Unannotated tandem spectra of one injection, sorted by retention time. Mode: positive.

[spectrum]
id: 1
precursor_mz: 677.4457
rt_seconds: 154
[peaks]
moz 133.0814; rel 4 / moz 147.0749; rel 2 / moz 177.1232; rel 3 / moz 184.0738; rel 3 /
moz 209.1062; rel 3 / moz 359.2101; rel 4 / moz 547.3506; rel 4 / moz 659.4713; rel 6 /
moz 660.4910; rel 9 / moz 677.4518; rel 100

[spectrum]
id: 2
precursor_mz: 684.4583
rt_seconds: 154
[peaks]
moz 133.0867; rel 3 / moz 177.1273; rel 3 / moz 233.1853; rel 3 / moz 543.3936; rel 5 /
moz 619.8989; rel 4 / moz 639.3040; rel 3 / moz 675.4707; rel 3 / moz 675.9409; rel 5 /
moz 675.9678; rel 2 / moz 684.4616; rel 100

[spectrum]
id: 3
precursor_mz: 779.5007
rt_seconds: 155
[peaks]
moz 143.1543; rel 12 / moz 177.1134; rel 3 / moz 184.0675; rel 2 / moz 277.2191; rel 2 /
moz 678.4397; rel 3 / moz 719.2935; rel 6 / moz 761.4562; rel 3 / moz 762.5530; rel 4 /
moz 770.9871; rel 7 / moz 779.5067; rel 100

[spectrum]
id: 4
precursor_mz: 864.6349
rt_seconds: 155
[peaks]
moz 133.0851; rel 2 / moz 184.0750; rel 6 / moz 345.3141; rel 2 / moz 805.4156; rel 3 /
moz 828.5282; rel 2 / moz 828.5453; rel 3 / moz 846.4827; rel 2 / moz 846.5385; rel 8 /
moz 847.6285; rel 6 / moz 864.6282; rel 100

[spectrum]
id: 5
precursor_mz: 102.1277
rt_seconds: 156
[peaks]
moz 60.0467; rel 26 / moz 60.0833; rel 17 / moz 102.1297; rel 100

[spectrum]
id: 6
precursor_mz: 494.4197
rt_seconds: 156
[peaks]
moz 55.0565; rel 2 / moz 83.0844; rel 4 / moz 100.1111; rel 15 / moz 494.4202; rel 100

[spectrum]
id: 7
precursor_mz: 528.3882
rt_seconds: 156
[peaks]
moz 133.0856; rel 1 / moz 165.0907; rel 3 / moz 315.1797; rel 15 / moz 343.1770; rel 3 /
moz 371.2435; rel 10 / moz 399.2346; rel 2 / moz 427.3078; rel 5 / moz 455.2856; rel 1 /
moz 483.3665; rel 2 / moz 528.3884; rel 100

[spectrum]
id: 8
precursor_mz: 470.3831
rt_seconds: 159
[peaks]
moz 121.0619; rel 18 / moz 133.0840; rel 24 / moz 165.0919; rel 13 / moz 271.1519; rel 49 /
moz 327.2171; rel 36 / moz 341.2314; rel 40 / moz 397.2944; rel 24 / moz 453.3553; rel 11 /
moz 453.3679; rel 22 / moz 470.3840; rel 100

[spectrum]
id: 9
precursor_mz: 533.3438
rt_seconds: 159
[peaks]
moz 89.0632; rel 6 / moz 133.0883; rel 9 / moz 233.1927; rel 4 / moz 234.1943; rel 6 /
moz 277.2180; rel 5 / moz 403.2353; rel 16 / moz 516.3553; rel 24 / moz 516.3774; rel 21 /
moz 531.7074; rel 14 / moz 533.3427; rel 100

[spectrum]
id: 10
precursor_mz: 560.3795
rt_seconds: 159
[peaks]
moz 233.1809; rel 14 / moz 360.2081; rel 13 / moz 361.1999; rel 7 / moz 430.2896; rel 13 /
moz 431.2885; rel 14 / moz 473.3343; rel 11 / moz 487.3628; rel 8 / moz 543.4156; rel 28 /
moz 551.8909; rel 16 / moz 560.3770; rel 100

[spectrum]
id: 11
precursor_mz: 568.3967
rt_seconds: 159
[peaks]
moz 212.1478; rel 5 / moz 271.1505; rel 15 / moz 327.2006; rel 7 / moz 344.2363; rel 7 /
moz 419.2807; rel 6 / moz 427.3236; rel 23 / moz 439.2803; rel 8 / moz 505.3881; rel 6 /
moz 551.3859; rel 7 / moz 568.3930; rel 100

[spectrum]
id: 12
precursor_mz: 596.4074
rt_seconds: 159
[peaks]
moz 89.0588; rel 1 / moz 100.1109; rel 9 / moz 133.0833; rel 6 / moz 277.2105; rel 5 /
moz 361.2254; rel 2 / moz 363.1742; rel 4 / moz 383.2765; rel 4 / moz 387.7465; rel 9 /
moz 488.3525; rel 2 / moz 596.4058; rel 100

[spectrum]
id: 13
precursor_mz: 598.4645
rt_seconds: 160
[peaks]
moz 88.1127; rel 20 / moz 134.0932; rel 14 / moz 145.0649; rel 12 / moz 165.0916; rel 9 /
moz 177.1086; rel 16 / moz 320.2279; rel 9 / moz 415.2588; rel 10 / moz 525.1891; rel 16 /
moz 549.8773; rel 16 / moz 598.4725; rel 100

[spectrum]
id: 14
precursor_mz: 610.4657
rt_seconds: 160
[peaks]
moz 100.1120; rel 8 / moz 341.3012; rel 28 / moz 355.0726; rel 6 / moz 425.3216; rel 5 /
moz 467.3596; rel 7 / moz 469.3369; rel 10 / moz 469.3582; rel 4 / moz 565.3868; rel 6 /
moz 601.8857; rel 4 / moz 610.4645; rel 100

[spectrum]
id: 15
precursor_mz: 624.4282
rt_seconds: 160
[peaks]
moz 87.0481; rel 1 / moz 89.0592; rel 4 / moz 103.0367; rel 2 / moz 165.0907; rel 2 /
moz 184.0682; rel 2 / moz 277.2167; rel 7 / moz 483.3531; rel 3 / moz 559.8582; rel 14 /
moz 615.9238; rel 12 / moz 624.4259; rel 100

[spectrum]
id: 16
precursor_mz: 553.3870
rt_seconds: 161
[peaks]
moz 133.0872; rel 11 / moz 277.2189; rel 9 / moz 327.2012; rel 17 / moz 409.2029; rel 10 /
moz 410.7776; rel 10 / moz 433.3019; rel 12 / moz 477.3233; rel 14 / moz 488.3604; rel 8 /
moz 532.3820; rel 14 / moz 553.3797; rel 100

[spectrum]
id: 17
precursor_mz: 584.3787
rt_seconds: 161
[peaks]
moz 88.1143; rel 2 / moz 89.0597; rel 3 / moz 133.0832; rel 2 / moz 175.0929; rel 5 /
moz 247.2048; rel 8 / moz 277.2203; rel 20 / moz 584.3820; rel 100

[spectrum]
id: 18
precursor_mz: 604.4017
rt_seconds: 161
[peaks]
moz 73.0277; rel 2 / moz 233.1923; rel 3 / moz 277.2115; rel 9 / moz 321.2341; rel 2 /
moz 447.2672; rel 4 / moz 559.4028; rel 2 / moz 586.4463; rel 7 / moz 586.8770; rel 3 /
moz 587.4448; rel 3 / moz 604.4106; rel 100

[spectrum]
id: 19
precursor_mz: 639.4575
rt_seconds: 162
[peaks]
moz 277.2144; rel 8 / moz 337.0222; rel 9 / moz 338.0289; rel 7 / moz 339.0256; rel 9 /
moz 527.1924; rel 26 / moz 574.8801; rel 7 / moz 582.2405; rel 21 / moz 583.2493; rel 100 /
moz 630.9316; rel 9 / moz 639.4588; rel 35

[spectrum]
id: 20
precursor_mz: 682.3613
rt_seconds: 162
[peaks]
moz 581.2267; rel 4 / moz 581.2488; rel 19 / moz 637.3017; rel 16 / moz 637.3256; rel 2 /
moz 682.3671; rel 100

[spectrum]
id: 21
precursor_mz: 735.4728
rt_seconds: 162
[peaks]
moz 89.0607; rel 2 / moz 133.0938; rel 2 / moz 177.1120; rel 1 / moz 277.2229; rel 1 /
moz 534.3003; rel 3 / moz 552.3871; rel 9 / moz 726.9456; rel 2 / moz 727.0141; rel 2 /
moz 735.4791; rel 100

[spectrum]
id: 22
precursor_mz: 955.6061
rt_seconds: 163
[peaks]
moz 277.2170; rel 1 / moz 321.2417; rel 3 / moz 895.4542; rel 11 / moz 937.5025; rel 10 /
moz 955.6197; rel 100

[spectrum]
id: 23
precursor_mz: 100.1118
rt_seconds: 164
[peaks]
moz 53.0420; rel 7 / moz 55.0571; rel 100 / moz 58.0673; rel 4 / moz 83.0865; rel 85 /
moz 100.1139; rel 97

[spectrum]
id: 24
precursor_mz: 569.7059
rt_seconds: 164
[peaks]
moz 100.1177; rel 8 / moz 102.1293; rel 6 / moz 121.0663; rel 6 / moz 133.0915; rel 3 /
moz 143.1516; rel 7 / moz 177.1244; rel 2 / moz 552.4018; rel 13 / moz 569.7054; rel 100

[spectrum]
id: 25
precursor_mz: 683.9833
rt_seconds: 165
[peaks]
moz 89.0618; rel 11 / moz 133.0864; rel 10 / moz 147.0845; rel 6 / moz 175.0961; rel 10 /
moz 259.2068; rel 5 / moz 275.2340; rel 4 / moz 277.2185; rel 4 / moz 396.7738; rel 7 /
moz 675.9470; rel 19 / moz 683.9850; rel 100

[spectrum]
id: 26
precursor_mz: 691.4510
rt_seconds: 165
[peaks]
moz 87.0421; rel 2 / moz 89.0614; rel 3 / moz 133.0874; rel 3 / moz 209.1129; rel 2 /
moz 233.1937; rel 2 / moz 303.2322; rel 2 / moz 517.2780; rel 2 / moz 550.4215; rel 2 /
moz 626.8628; rel 2 / moz 691.4507; rel 100

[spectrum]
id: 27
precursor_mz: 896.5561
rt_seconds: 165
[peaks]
moz 184.0699; rel 6 / moz 836.3052; rel 1 / moz 837.4771; rel 7 / moz 860.5557; rel 3 /
moz 878.4907; rel 1 / moz 878.5183; rel 3 / moz 879.6458; rel 3 / moz 896.5657; rel 100

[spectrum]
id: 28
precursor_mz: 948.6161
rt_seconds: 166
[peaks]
moz 184.0739; rel 1 / moz 277.2232; rel 1 / moz 888.4492; rel 6 / moz 889.4466; rel 3 /
moz 930.5715; rel 2 / moz 948.6162; rel 100

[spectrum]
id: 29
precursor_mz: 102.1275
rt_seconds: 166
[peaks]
moz 57.0716; rel 1 / moz 58.0680; rel 1 / moz 60.0466; rel 28 / moz 60.0841; rel 23 /
moz 102.1295; rel 100

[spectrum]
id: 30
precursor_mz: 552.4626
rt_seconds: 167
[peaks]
moz 89.0583; rel 4 / moz 100.1142; rel 10 / moz 133.0883; rel 4 / moz 187.0743; rel 3 /
moz 337.1646; rel 3 / moz 361.2240; rel 4 / moz 493.3055; rel 4 / moz 534.8643; rel 9 /
moz 535.3619; rel 5 / moz 552.4623; rel 100

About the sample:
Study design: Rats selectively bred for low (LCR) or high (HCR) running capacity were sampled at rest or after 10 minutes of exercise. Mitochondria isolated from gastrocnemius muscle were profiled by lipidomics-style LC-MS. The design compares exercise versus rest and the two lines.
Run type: pooled QC
Method: positive mode
Project: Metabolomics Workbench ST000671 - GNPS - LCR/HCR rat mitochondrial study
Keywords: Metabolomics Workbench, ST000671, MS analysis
